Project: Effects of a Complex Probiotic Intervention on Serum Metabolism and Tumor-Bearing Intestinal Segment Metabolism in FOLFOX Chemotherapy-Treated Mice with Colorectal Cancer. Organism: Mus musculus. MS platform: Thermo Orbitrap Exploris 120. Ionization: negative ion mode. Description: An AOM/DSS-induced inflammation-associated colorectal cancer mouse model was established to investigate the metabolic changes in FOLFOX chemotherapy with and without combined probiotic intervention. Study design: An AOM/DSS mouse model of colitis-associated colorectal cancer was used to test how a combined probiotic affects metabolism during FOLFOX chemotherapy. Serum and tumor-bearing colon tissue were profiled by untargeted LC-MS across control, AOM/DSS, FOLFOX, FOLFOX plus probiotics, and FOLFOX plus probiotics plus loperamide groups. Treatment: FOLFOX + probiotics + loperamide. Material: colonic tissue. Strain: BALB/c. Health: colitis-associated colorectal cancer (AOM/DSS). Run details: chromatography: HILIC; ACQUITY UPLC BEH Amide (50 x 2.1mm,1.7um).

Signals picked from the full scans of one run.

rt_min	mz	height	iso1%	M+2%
0.19	100.946	9.3e6	-	-
0.19	666.057	5.3e6	46	-
0.19	649.122	4.3e6	34	-
0.21	203.001	7.5e7	7	5
0.21	421.224	3.0e6	-	-
0.21	248.989	2.4e6	-	-
0.21	207.993	2.4e6	-	-
0.21	234.973	2.0e6	-	-
0.21	290.999	1.9e6	-	-
0.22	188.985	3.0e8	6	4
0.22	465.302	1.6e8	30	3
0.22	172.991	1.5e8	6	4
0.22	201.022	1.3e8	8	4
0.22	321.042	1.3e8	16	4
0.22	187.006	7.4e7	7	4
0.22	337.037	5.2e7	17	4
0.22	265.147	2.8e7	13	5
0.22	293.178	1.9e7	14	-
0.22	153.019	1.7e7	-	-
0.22	463.286	9.3e6	28	-
0.22	309.173	9.0e6	15	-
0.22	479.281	5.3e6	28	-
0.22	353.199	5.1e6	20	-
0.22	377.068	5.0e6	-	-
0.22	293.014	4.3e6	-	-
0.22	213.149	3.9e6	-	-
0.22	381.230	2.8e6	-	-
0.22	217.051	2.1e6	-	-
0.22	333.006	1.7e6	-	-
0.22	273.006	1.7e6	-	-
0.23	187.041	1.2e8	6	-
0.23	325.183	1.0e8	19	4
0.23	311.167	9.8e7	17	4
0.23	339.198	6.3e7	21	-
0.23	186.045	2.9e7	-	-
0.23	353.032	1.2e7	19	-
0.23	229.017	8.5e6	10	7
0.23	393.063	5.2e6	17	-
0.23	261.043	1.9e6	-	-
0.24	212.001	5.7e7	8	5
0.24	247.027	3.0e7	9	5
0.24	297.152	2.7e7	19	-
0.24	221.084	5.1e6	-	-
0.24	351.016	3.9e6	-	-
0.24	126.904	1.7e6	-	-
0.25	119.976	2.8e7	-	-
0.25	112.985	2.0e7	-	-
0.25	677.533	1.6e7	-	-
0.25	188.001	1.4e7	-	-
0.25	261.006	1.3e7	10	-
0.25	239.059	1.1e7	-	-
0.25	535.271	1.1e7	30	-
0.25	218.996	1.0e7	9	-
0.25	223.027	1.0e7	-	-
0.25	233.011	9.2e6	9	-
0.25	313.077	9.1e6	-	-
0.25	217.017	8.8e6	-	-
0.25	303.051	8.5e6	11	-
0.25	165.040	7.5e6	-	-
0.25	204.980	6.4e6	-	-
0.25	395.115	5.1e6	17	-
0.25	521.292	5.0e6	32	-
0.25	383.079	4.1e6	-	-
0.25	303.198	2.5e6	-	-
0.25	302.055	2.1e6	-	-
0.25	574.449	2.0e6	-	-
0.25	231.032	1.9e6	-	-
0.26	181.991	1.2e8	7	-
0.26	415.305	1.0e8	25	-
0.26	437.289	1.5e7	-	-
0.26	537.287	1.2e7	32	-
0.26	211.133	9.8e6	-	-
0.26	381.100	7.0e6	-	-
0.26	367.084	5.8e6	18	-
0.26	551.266	5.1e6	32	-
0.26	409.058	4.7e6	21	-
0.26	801.562	4.2e6	-	-
0.26	523.307	2.9e6	36	-
0.26	257.138	2.1e6	-	-
0.26	275.167	1.6e6	-	-
0.28	413.289	6.6e7	-	-
0.28	239.128	5.7e7	-	-
0.28	843.513	4.4e7	-	-
0.28	195.138	2.3e7	-	-
0.28	349.001	2.0e7	18	-
0.28	158.060	1.1e7	-	-
0.28	82.954	4.0e6	-	-
0.28	539.302	3.9e6	37	-
0.28	551.301	3.3e6	33	-
0.28	501.356	3.0e6	-	-
0.28	99.008	1.8e6	-	-
0.28	411.274	1.7e6	-	-
0.29	797.527	1.4e7	-	-
0.29	263.022	1.1e7	-	-
0.29	503.372	2.6e6	-	-
0.30	327.231	5.6e8	-	-
0.30	331.263	1.1e8	-	-
0.30	293.174	5.9e7	18	-
0.30	153.981	5.2e7	-	-
0.30	137.024	4.3e7	6	-
0.30	747.514	3.8e7	67	-
0.30	585.486	3.3e7	42	-
0.30	773.530	2.8e7	51	20
0.30	583.470	2.3e7	-	-
0.30	746.508	1.8e7	-	-
0.30	297.242	1.7e7	-	-
0.30	295.226	1.4e7	-	-
0.30	110.975	1.3e7	-	-
0.30	611.501	1.0e7	-	-
0.30	613.516	7.9e6	50	-
0.30	359.294	6.9e6	-	-
0.30	537.318	6.6e6	-	-
0.30	357.278	6.4e6	-	-
0.30	333.279	6.3e6	-	-
0.30	535.303	4.5e6	-	-
0.30	337.310	4.4e6	-	-
0.30	221.154	3.8e6	-	-
0.30	155.977	2.4e6	-	-
0.31	303.231	8.6e8	22	-
0.31	281.247	8.5e8	20	2
0.31	279.231	7.9e8	19	-
0.31	255.232	3.7e8	17	1
0.31	283.263	1.1e8	20	-
0.31	305.247	1.0e8	22	-
0.31	253.216	9.2e7	18	-
0.31	277.216	3.1e7	-	-
0.31	307.263	2.6e7	-	-
0.31	309.278	2.5e7	-	-
0.31	267.232	1.0e7	24	-
0.31	816.572	8.3e6	-	-
0.31	840.572	6.6e6	57	-
0.31	269.247	6.5e6	19	-
0.31	157.123	5.9e6	-	-
0.31	868.603	4.5e6	-	-
0.31	724.522	4.2e6	-	-
0.31	251.200	3.8e6	-	-
0.31	313.237	3.3e6	-	-
0.31	167.061	3.1e6	-	-
0.31	740.519	3.0e6	-	-
0.31	819.589	2.7e6	-	-
0.31	557.455	2.6e6	47	-
0.31	845.607	2.5e6	-	-
0.31	311.294	2.2e6	-	-
0.33	363.250	3.5e6	-	-
0.33	109.029	3.1e6	-	-
0.33	361.234	2.9e6	-	-
0.33	174.055	2.1e6	-	-
0.33	337.235	1.9e6	-	-
0.33	511.302	1.6e6	-	-
0.34	483.271	5.9e6	25	30
0.34	146.965	3.0e6	-	-
0.34	279.215	1.9e6	-	-
0.35	254.980	9.0e6	-	-
0.35	377.235	4.6e6	22	-
0.35	375.219	3.6e6	26	-
0.35	329.238	2.4e6	-	-
0.35	399.219	1.7e6	-	-
0.36	188.034	4.6e6	11	-
0.36	376.102	2.2e6	-	-
0.37	251.015	3.1e7	7	2
0.37	119.976	1.6e7	-	-
0.37	516.258	1.1e7	36	-
0.37	492.258	9.5e6	28	-
0.37	223.996	8.0e6	-	-
0.37	241.216	7.2e6	15	-
0.37	273.076	6.2e6	16	-
0.37	271.060	5.6e6	-	-
0.37	112.954	3.7e6	-	-
0.37	476.276	3.7e6	29	-
0.37	442.294	3.4e6	34	-
0.37	440.278	2.5e6	28	-
0.37	225.993	2.1e6	-	-
0.37	95.952	2.1e6	-	-
0.37	181.995	1.9e6	-	-
0.39	160.040	2.7e7	9	-
0.39	227.201	2.4e7	15	-
0.39	468.258	8.5e6	30	-
0.39	127.998	8.0e6	-	-
0.39	470.274	7.7e6	26	-
0.39	199.169	5.5e6	-	-
0.39	188.019	3.9e6	-	-
0.39	444.258	3.8e6	32	-
0.39	347.258	3.2e6	-	-
0.39	301.143	3.2e6	-	-
0.39	397.257	2.2e6	-	-
0.39	399.273	2.2e6	27	-
0.39	225.185	2.0e6	-	-
0.39	364.138	2.0e6	-	-
0.39	373.258	1.8e6	-	-
0.39	88.004	1.7e6	-	-
0.39	116.035	1.6e6	-	-
0.40	319.226	3.0e7	22	-
0.40	343.226	5.0e6	-	-
0.40	171.138	4.7e6	-	-
0.40	321.242	2.8e6	-	-
0.40	325.273	2.5e6	-	-
0.40	345.242	2.3e6	-	-
0.41	297.242	5.3e7	19	-
0.41	299.258	3.5e7	20	-
0.41	295.226	3.3e7	18	-
0.41	747.515	2.1e7	43	12
0.41	745.499	5.4e6	45	-
0.41	435.200	5.2e6	-	-
0.41	769.499	4.2e6	47	-
0.41	579.328	4.0e6	-	-
0.41	329.102	3.7e6	-	-
0.41	99.008	2.4e6	-	-
0.41	392.097	2.3e6	-	-
0.41	309.169	2.2e6	-	-
0.42	157.123	5.9e7	10	-
0.42	293.174	4.8e7	18	-
0.42	173.008	1.8e7	6	-
0.42	205.034	1.4e7	7	-
0.42	499.216	7.5e6	-	-
0.42	407.255	7.4e6	23	-
0.42	236.104	5.8e6	-	-
0.42	129.055	5.5e6	-	-
0.42	142.998	4.6e6	-	-
0.42	221.154	4.2e6	-	-
0.42	467.190	4.0e6	-	-
0.42	347.024	3.5e6	-	-
0.42	356.170	2.8e6	21	-
0.42	145.014	2.6e6	-	-
0.42	281.211	2.2e6	-	-
0.42	342.245	1.9e6	-	-
0.43	268.030	3.2e7	9	2
0.43	279.195	2.8e7	17	-
0.43	158.201	1.2e7	9	-
0.43	236.004	1.0e7	6	-
0.43	241.011	8.9e6	8	33
0.43	271.227	7.6e6	18	-
0.43	143.107	4.8e6	-	-
0.43	129.019	4.2e6	6	-
0.43	112.987	4.2e6	-	-
0.43	269.211	2.8e6	-	-
0.43	111.008	2.2e6	-	-
0.43	540.334	2.0e6	-	-
0.43	233.029	1.8e6	-	-
0.43	241.072	1.7e6	-	-
0.43	543.309	1.6e6	-	-
0.44	80.916	9.0e6	-	-
0.44	78.919	8.1e6	-	-
0.44	340.117	7.4e6	11	4
0.44	286.958	5.0e6	8	-
0.44	284.960	5.0e6	-	-
0.44	277.122	4.9e6	11	-
0.44	423.250	2.0e6	-	-
0.44	359.045	1.9e6	-	-
0.44	357.047	1.6e6	-	-
0.45	153.019	7.0e6	6	-
0.45	140.986	5.7e6	-	-
0.45	297.133	5.1e6	16	-
0.45	435.286	2.4e6	26	-
0.45	335.221	1.6e6	23	-
0.46	409.271	2.2e6	22	-
0.46	357.154	1.8e6	17	-
0.47	313.237	5.6e6	19	-
0.47	141.016	4.7e6	5	-
0.47	129.091	1.7e6	-	-
0.48	89.024	2.3e7	5	1
0.48	375.289	1.7e6	27	-
0.50	122.975	4.6e7	2	4
0.50	189.003	3.6e7	6	1
0.50	379.013	3.6e7	14	3
0.50	117.019	2.4e7	4	-
0.50	161.008	1.1e7	5	2
0.50	71.014	9.7e6	3	-
0.50	312.986	9.3e6	9	4
0.50	400.996	2.9e6	14	-
0.50	311.221	2.6e6	18	-
0.50	329.011	2.5e6	13	-
0.50	288.928	2.4e6	12	-
0.50	125.035	2.4e6	-	-
0.50	628.962	1.9e6	20	-
0.52	455.315	4.6e6	29	-
0.52	79.957	2.2e6	-	-
0.53	196.010	5.6e6	5	-
0.53	315.253	2.5e6	20	-
0.54	115.076	5.7e6	7	-
0.54	147.029	1.8e6	-	-
0.55	253.030	2.5e6	-	-
0.55	254.014	2.3e6	-	-
0.55	248.079	1.7e6	26	-
0.56	111.019	2.7e8	-	-
0.56	194.048	4.6e6	7	-
0.56	920.609	2.6e6	54	-
0.56	112.017	1.9e6	-	-
0.56	457.331	1.7e6	32	-
0.57	892.607	2.4e6	51	-
0.58	149.060	4.9e7	10	-
0.58	772.525	1.7e7	47	-
0.58	868.604	1.3e7	52	18
0.58	866.588	5.6e6	47	-
0.58	864.572	4.6e6	56	-
0.59	748.525	3.6e7	45	-
0.59	746.510	3.1e7	47	-
0.59	840.572	1.4e7	51	-
0.59	774.540	1.1e7	45	-
0.59	776.555	4.0e6	48	-
0.59	770.510	3.2e6	54	-
0.59	165.055	2.2e6	-	-
0.59	241.082	1.8e6	-	-
0.60	722.509	4.4e7	44	20
0.60	750.540	2.0e7	45	18
0.60	842.587	8.0e6	48	-
0.60	790.534	6.8e6	48	27
0.60	495.307	4.6e6	23	-
0.60	720.494	2.8e6	48	-
0.60	557.286	2.6e6	31	-
0.60	778.571	2.1e6	43	16
0.62	766.536	1.7e7	50	14
0.62	764.519	1.1e7	48	-
0.62	844.603	1.1e7	49	27
0.62	493.291	1.0e7	28	-
0.62	762.504	1.0e7	52	-
0.62	555.270	7.0e6	32	-
0.62	788.519	5.4e6	50	-
0.62	726.541	4.0e6	39	21
0.62	166.050	3.2e6	9	-
0.63	738.504	7.5e6	47	-
0.63	700.526	4.2e6	43	13
0.63	467.276	3.3e6	29	-
0.63	531.270	3.3e6	29	-
0.64	816.572	1.7e7	47	-
0.64	818.588	1.5e7	46	11
0.64	509.286	1.0e7	26	-
0.64	698.510	2.7e6	40	-
0.65	742.536	5.8e6	45	23
0.65	740.520	5.5e6	47	-
0.65	507.271	4.4e6	27	-
0.65	171.102	2.7e6	13	-
0.66	101.060	5.1e7	5	-
0.66	351.216	9.4e6	21	-
0.66	121.029	6.8e6	8	-
0.66	414.211	3.5e6	23	-
0.67	792.574	2.6e6	44	-
0.68	790.559	4.1e6	46	-
0.69	714.505	3.0e6	46	-
0.69	716.520	1.6e6	37	11
0.70	87.008	2.7e7	4	1
0.70	180.033	6.5e6	5	4
0.70	389.268	4.2e6	27	-
0.71	511.302	4.4e6	24	5
0.73	87.008	3.6e7	3	1
0.73	278.050	7.6e6	10	-
0.73	99.008	5.9e6	-	-
0.73	261.024	3.3e6	-	-
0.73	135.045	2.4e6	10	-
0.74	242.175	8.5e6	13	-
0.74	91.055	4.1e6	8	-
0.75	137.986	1.1e7	-	-
0.75	102.019	8.8e6	-	-
0.75	94.980	2.6e6	-	-
0.76	190.035	1.8e7	7	1
0.76	205.028	2.1e6	-	-
0.77	253.030	1.9e7	7	-
0.77	381.077	6.6e6	14	3
0.77	211.133	5.2e6	13	-
0.77	147.029	3.4e6	-	-
0.77	333.206	1.6e6	25	-
0.78	279.035	4.5e6	9	-
0.79	364.050	8.2e6	14	3
0.79	382.061	1.8e6	15	-
0.80	87.045	1.0e8	14	1
0.80	112.988	3.0e6	5	-
0.81	236.004	1.4e7	-	-
0.81	129.019	1.1e7	6	-
0.81	99.008	7.5e6	5	-
0.81	233.029	6.3e6	9	-
0.81	347.024	3.9e6	14	3
0.81	111.008	3.5e6	6	-
0.81	255.018	2.7e6	-	-
0.81	315.001	2.0e6	-	-
0.81	365.034	1.8e6	15	-
0.82	87.045	3.0e8	5	-
0.82	169.047	4.2e6	-	-
0.85	254.014	4.2e7	-	-
0.85	197.031	2.3e7	7	1
0.87	173.118	2.4e6	-	-
0.88	331.248	8.6e6	17	2
0.88	675.296	3.0e6	31	9
0.88	394.243	1.8e6	24	-
0.89	483.270	2.6e7	26	5
0.89	582.326	8.4e6	17	-
0.89	116.928	2.0e6	-	-
0.90	391.283	6.3e7	27	4
0.90	565.299	8.6e6	33	8
0.90	583.309	6.4e6	33	8
0.90	783.575	6.4e6	54	17
0.90	454.279	5.1e6	27	-
0.90	487.271	5.0e6	31	-
0.90	541.336	2.3e6	36	-
0.90	451.304	2.2e6	32	-
0.90	473.287	2.1e6	23	-
0.90	476.261	1.8e6	29	-
0.90	376.305	1.6e6	-	-
0.91	383.242	5.1e6	22	3
0.95	87.045	4.3e7	-	-
0.95	165.055	3.3e6	-	-
0.98	141.016	5.3e6	4	-
